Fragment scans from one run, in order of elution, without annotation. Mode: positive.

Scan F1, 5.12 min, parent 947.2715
Ion m/z = 101.073 136.074 183.150 211.143 226.118 245.127 323.170 436.256 511.288 624.368
Abund = 210 250 761 631 1000 330 350 239 275 224

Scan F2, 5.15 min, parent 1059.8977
Ion m/z = 110.070 155.114 169.131 183.148 211.142 226.118 323.170 340.159 354.179 624.376
Abund = 368 273 257 412 336 1000 353 307 347 295

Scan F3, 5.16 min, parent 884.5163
Ion m/z = 115.083 136.075 169.133 183.151 198.124 211.143 226.118 245.132 410.246 453.247
Abund = 355 327 235 341 334 292 1000 309 201 300

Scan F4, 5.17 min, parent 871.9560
Ion m/z = 183.147 211.145 226.122 318.149 323.172 339.201 354.177 511.287 598.300 624.363
Abund = 497 423 1000 261 207 212 263 203 255 200

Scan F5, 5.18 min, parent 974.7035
Ion m/z = 183.148 197.127 203.121 211.143 226.119 226.154 323.167 354.178 436.258 624.365
Abund = 544 339 374 589 1000 255 398 300 284 408

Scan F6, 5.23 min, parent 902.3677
Ion m/z = 183.149 197.125 198.124 203.118 211.146 226.118 323.169 436.252 598.299 624.363
Abund = 329 178 365 179 250 1000 251 175 179 193

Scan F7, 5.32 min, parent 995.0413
Ion m/z = 183.149 198.123 211.144 217.133 226.119 268.131 323.171 354.174 436.252 624.369
Abund = 586 248 578 227 1000 269 440 317 446 278

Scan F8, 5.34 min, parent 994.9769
Ion m/z = 183.148 211.145 226.118 227.116 323.171 327.163 354.176 367.236 436.251 453.239
Abund = 348 290 1000 180 233 326 172 233 194 161

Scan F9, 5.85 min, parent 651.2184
Ion m/z = 308.888 337.104 338.108 437.184 455.114 460.980 470.791 525.959 562.960 602.041
Abund = 78 1000 242 119 78 78 81 87 76 93

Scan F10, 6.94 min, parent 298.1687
Ion m/z = 106.028 239.135 257.139 261.142 275.152 276.158 278.150 279.144 293.162 294.164
Abund = 67 212 229 60 1000 159 60 63 413 141

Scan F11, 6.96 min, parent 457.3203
Ion m/z = 239.131 240.136 257.142 258.145 275.153 276.158 277.187 293.164 294.167 311.174
Abund = 138 49 234 50 1000 161 33 562 69 50

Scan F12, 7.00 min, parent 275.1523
Ion m/z = 140.069 161.863 190.108 213.107 219.172 230.247 234.125 239.129 257.142 275.152
Abund = 44 43 60 45 43 44 46 263 269 1000

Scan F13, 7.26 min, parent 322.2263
Ion m/z = 95.098 116.986 131.003 167.020 223.052 267.159 283.163 285.172 303.183 305.187
Abund = 78 109 76 131 154 71 146 151 1000 74

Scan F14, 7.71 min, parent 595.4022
Ion m/z = 301.209 317.178 317.242 317.338 318.180 319.179 335.190 336.191 337.197 353.202
Abund = 28 778 15 14 157 16 1000 228 26 37

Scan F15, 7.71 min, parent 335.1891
Ion m/z = 140.985 149.012 167.002 176.985 177.022 186.990 189.007 317.179 318.183 335.192
Abund = 159 103 177 145 103 117 228 1000 193 868

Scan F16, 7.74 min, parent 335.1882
Ion m/z = 140.984 149.015 149.060 153.991 174.991 189.005 317.180 318.181 333.153 335.191
Abund = 157 124 206 121 175 145 879 163 134 1000

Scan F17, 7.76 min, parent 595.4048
Ion m/z = 149.060 153.020 317.180 318.181 319.181 335.190 336.194 336.253 337.109 337.198
Abund = 28 29 936 174 45 1000 308 51 40 47

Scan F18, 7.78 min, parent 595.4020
Ion m/z = 239.108 261.118 283.131 301.201 317.178 317.322 318.177 335.190 336.193 353.217
Abund = 28 34 26 33 690 28 148 1000 143 35

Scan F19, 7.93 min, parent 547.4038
Ion m/z = 184.947 216.983 245.937 293.179 294.182 311.188 312.194 329.201 330.199 331.198
Abund = 43 47 41 216 95 1000 182 843 177 38

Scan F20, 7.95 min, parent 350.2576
Ion m/z = 91.054 131.000 149.009 167.028 223.054 295.197 313.204 314.275 331.217 332.224
Abund = 123 186 133 188 179 213 215 97 1000 169

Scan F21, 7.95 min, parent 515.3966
Ion m/z = 149.010 167.022 223.049 231.143 313.206 331.216 350.256 350.759 387.242 405.252
Abund = 258 187 694 443 300 1000 546 527 379 235

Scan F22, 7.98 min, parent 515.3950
Ion m/z = 112.029 131.001 223.048 231.139 313.205 331.215 350.256 350.755 387.242 405.252
Abund = 328 252 983 368 634 1000 780 310 445 416

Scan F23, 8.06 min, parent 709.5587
Ion m/z = 184.080 247.203 337.203 343.190 353.266 354.269 359.257 379.282 380.285 383.160
Abund = 76 71 74 133 1000 260 51 931 329 59

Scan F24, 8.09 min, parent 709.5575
Ion m/z = 184.080 225.042 335.157 337.169 339.163 353.266 354.271 379.282 380.286 381.292
Abund = 13 18 18 54 22 628 105 1000 250 22

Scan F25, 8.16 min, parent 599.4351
Ion m/z = 303.220 319.192 320.197 321.227 337.205 338.206 339.212 339.243 355.215 356.217
Abund = 28 178 47 31 1000 136 40 27 209 39

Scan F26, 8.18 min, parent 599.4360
Ion m/z = 319.194 320.197 321.224 337.205 338.210 338.421 339.206 339.236 355.215 356.224
Abund = 280 46 14 1000 179 17 30 30 311 31

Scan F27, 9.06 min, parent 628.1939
Ion m/z = 223.061 225.042 266.999 285.010 299.061 355.069 356.073 357.071 359.029 371.099
Abund = 714 409 184 448 612 1000 221 293 398 196

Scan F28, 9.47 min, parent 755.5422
Ion m/z = 184.075 185.082 233.174 307.296 361.268 363.284 447.289 563.384 617.567 679.456
Abund = 1000 57 57 50 77 72 53 36 39 44

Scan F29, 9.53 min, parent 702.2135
Ion m/z = 184.075 223.064 225.045 285.010 299.061 355.069 356.074 359.030 371.101 429.087
Abund = 240 555 259 468 556 1000 281 435 256 229

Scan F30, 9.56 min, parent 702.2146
Ion m/z = 184.073 223.064 225.043 299.063 300.061 355.070 356.072 359.028 371.102 429.087
Abund = 200 432 195 453 194 1000 266 484 266 211

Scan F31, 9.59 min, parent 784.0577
Ion m/z = 86.099 117.093 184.074 185.075 233.175 387.233 447.288 563.373 679.473 723.494
Abund = 28 21 1000 52 17 21 26 18 20 20

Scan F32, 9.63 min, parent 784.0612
Ion m/z = 146.982 184.074 185.076 233.173 389.246 429.282 448.305 543.356 563.375 621.412
Abund = 30 1000 51 34 36 22 21 22 59 36

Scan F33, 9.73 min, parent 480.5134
Ion m/z = 116.104 194.890 196.170 214.251 228.228 256.268 257.268 270.970 307.138 480.518
Abund = 33 41 33 31 58 122 31 38 31 1000

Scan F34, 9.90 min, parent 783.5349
Ion m/z = 157.120 184.074 215.163 417.245 475.287 533.331 577.520 591.368 649.417 707.452
Abund = 311 1000 123 122 196 222 90 258 130 83

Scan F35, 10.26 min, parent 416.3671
Ion m/z = 150.070 151.075 152.078 165.095 173.096 177.089 191.105 192.113 205.122 416.365
Abund = 154 1000 158 85 82 100 418 95 174 399

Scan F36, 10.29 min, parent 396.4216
Ion m/z = 114.092 144.135 172.169 175.006 238.117 282.273 310.323 319.320 394.348 396.423
Abund = 47 106 50 51 52 42 42 42 104 1000

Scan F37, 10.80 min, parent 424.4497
Ion m/z = 134.984 152.994 162.975 172.170 180.987 200.207 228.237 243.070 343.934 424.454
Abund = 43 45 74 58 60 112 51 46 45 1000

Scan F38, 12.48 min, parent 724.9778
Ion m/z = 582.014 665.952 681.955 683.955 701.958 702.016 702.976 703.958 711.961 724.988
Abund = 79 89 129 262 1000 146 152 618 180 85

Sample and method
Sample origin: Homo sapiens
Mass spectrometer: maXis
Sample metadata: clinical group: healthy; method: positive ESI, C18 RP-UPLC, maXis Impact, 5 uL injection; material: breast milk; extract: methanol-water (4:1)
